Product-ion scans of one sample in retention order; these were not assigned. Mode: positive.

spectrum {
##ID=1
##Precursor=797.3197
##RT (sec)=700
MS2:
149.1492(239)
158.9713(235)
200.1477(201)
280.2724(189)
294.9383(189)
307.1851(305)
359.3535(231)
384.3664(197)
494.5609(197)
497.3027(297)
497.3630(185)
498.3111(201)
531.7604(231)
617.5201(201)
793.5456(227)
793.5562(999)
794.0288(212)
794.3996(359)
794.5439(617)
794.5983(409)
795.5504(829)
795.7815(193)
}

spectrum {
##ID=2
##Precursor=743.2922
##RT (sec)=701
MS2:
262.2517(146)
321.1631(64)
433.2548(85)
468.1919(61)
533.3117(59)
562.2889(106)
562.5176(52)
563.3041(92)
631.3820(173)
672.6273(88)
718.4026(111)
719.4410(101)
723.4873(77)
723.5255(52)
724.5704(83)
725.5599(69)
726.5861(70)
739.5543(75)
739.6063(71)
740.5561(239)
741.4908(999)
741.5551(168)
}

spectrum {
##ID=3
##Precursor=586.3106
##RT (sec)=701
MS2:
112.1122(536)
127.1157(714)
135.1176(607)
214.2267(547)
243.9548(654)
266.2753(559)
285.2409(536)
287.2359(536)
288.2670(583)
324.2221(547)
329.1678(583)
387.2385(690)
518.4060(999)
546.3034(619)
547.3644(654)
564.3245(642)
583.3540(714)
583.9117(547)
584.3474(619)
584.4025(702)
584.4592(880)
584.5211(975)
}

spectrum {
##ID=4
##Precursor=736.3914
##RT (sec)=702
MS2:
312.2462(175)
338.2722(279)
340.2806(999)
341.2855(187)
342.2899(165)
401.3116(162)
494.5670(325)
508.3911(136)
522.4133(267)
550.2570(238)
550.4420(177)
594.4724(167)
604.4511(179)
606.4752(228)
609.4844(150)
697.9715(153)
699.4902(150)
719.5963(143)
733.4937(199)
733.5871(179)
734.5175(141)
734.5889(262)
}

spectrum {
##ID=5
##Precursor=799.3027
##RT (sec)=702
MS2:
158.9163(197)
228.1389(149)
314.1792(162)
340.1752(194)
343.0894(149)
353.1534(251)
365.8095(146)
429.2523(143)
469.1045(154)
481.2799(146)
499.0851(157)
544.1269(184)
573.6636(159)
593.3204(143)
680.3719(165)
736.3610(184)
746.8524(186)
795.2893(348)
796.2882(284)
796.3041(230)
796.3574(408)
797.2999(999)
}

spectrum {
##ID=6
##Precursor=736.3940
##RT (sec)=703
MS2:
312.1489(66)
340.1751(999)
341.1792(213)
393.1028(80)
452.1967(69)
494.4104(115)
509.2423(67)
522.2495(240)
550.2637(72)
594.2870(84)
598.2808(80)
606.2786(166)
608.2960(70)
634.3122(65)
688.3357(65)
718.3771(74)
719.3820(88)
733.2953(110)
733.3522(70)
733.3608(107)
734.2886(120)
734.3624(131)
}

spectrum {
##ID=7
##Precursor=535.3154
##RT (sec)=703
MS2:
142.8975(911)
192.0502(894)
218.0089(701)
245.9275(876)
256.1987(754)
259.1335(789)
279.2193(859)
282.1915(824)
285.7267(999)
296.2377(789)
326.1193(754)
336.2614(718)
398.2369(859)
454.0968(789)
495.1236(789)
507.0869(806)
516.3226(876)
532.0934(876)
532.2574(859)
533.3168(736)
533.5080(771)
533.6642(754)
}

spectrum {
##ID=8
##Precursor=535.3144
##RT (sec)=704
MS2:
105.0380(445)
115.0308(454)
142.8976(463)
175.0980(354)
180.1255(509)
217.1197(399)
252.9509(363)
254.2087(381)
260.1581(363)
273.7967(436)
303.0262(418)
325.7315(399)
372.2693(481)
392.2041(581)
398.2551(445)
514.3174(381)
514.4167(518)
517.3135(727)
521.4399(536)
533.1777(436)
533.2411(999)
533.2897(945)
}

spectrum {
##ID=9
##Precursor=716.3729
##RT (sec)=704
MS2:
139.1103(561)
139.9941(533)
185.0752(485)
290.1023(476)
300.1651(476)
320.1577(809)
321.1540(495)
335.1715(485)
361.2044(466)
371.1623(571)
394.0860(476)
424.1233(523)
500.3575(523)
685.2897(514)
695.2020(476)
712.2469(580)
712.3691(857)
713.2863(495)
713.3533(780)
713.3998(590)
714.3365(999)
714.3985(809)
}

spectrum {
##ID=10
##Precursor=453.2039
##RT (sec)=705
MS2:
137.0490(55)
187.0371(999)
188.0401(117)
205.0460(47)
252.8746(56)
254.0690(51)
254.2784(46)
255.2726(57)
289.1427(48)
324.1576(53)
333.2057(46)
383.3089(48)
386.1701(54)
386.9879(48)
415.1884(47)
425.9664(48)
428.8339(56)
436.4446(51)
440.5213(50)
441.0978(48)
450.3026(50)
451.4055(86)
}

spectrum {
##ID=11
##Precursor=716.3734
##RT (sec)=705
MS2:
105.0401(227)
117.0948(235)
267.1950(211)
270.2942(199)
311.2576(292)
320.2569(438)
373.3130(402)
423.2968(231)
471.4803(231)
569.4868(264)
613.4443(203)
616.3669(199)
643.3497(227)
712.4774(256)
712.7805(215)
713.3278(304)
713.5239(207)
713.6039(207)
713.6680(211)
714.3987(280)
714.4946(215)
714.6015(999)
}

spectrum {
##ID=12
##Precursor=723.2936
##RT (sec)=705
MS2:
149.0954(385)
175.1842(392)
184.9705(378)
286.2467(407)
305.2482(443)
315.0079(392)
469.2718(978)
470.2782(428)
495.2903(714)
685.4318(985)
686.4437(999)
687.4249(485)
703.5217(535)
708.6299(493)
719.5954(650)
719.8112(521)
720.5038(493)
720.6008(578)
720.8073(450)
721.4540(657)
721.5018(528)
721.5833(671)
}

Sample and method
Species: Cyanobacteria
Acquired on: maXis
Preparation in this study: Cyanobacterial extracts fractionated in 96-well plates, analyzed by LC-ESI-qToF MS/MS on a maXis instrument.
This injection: method: LC-ESI-qToF MS/MS, maXis
Study: Cyanobacteria
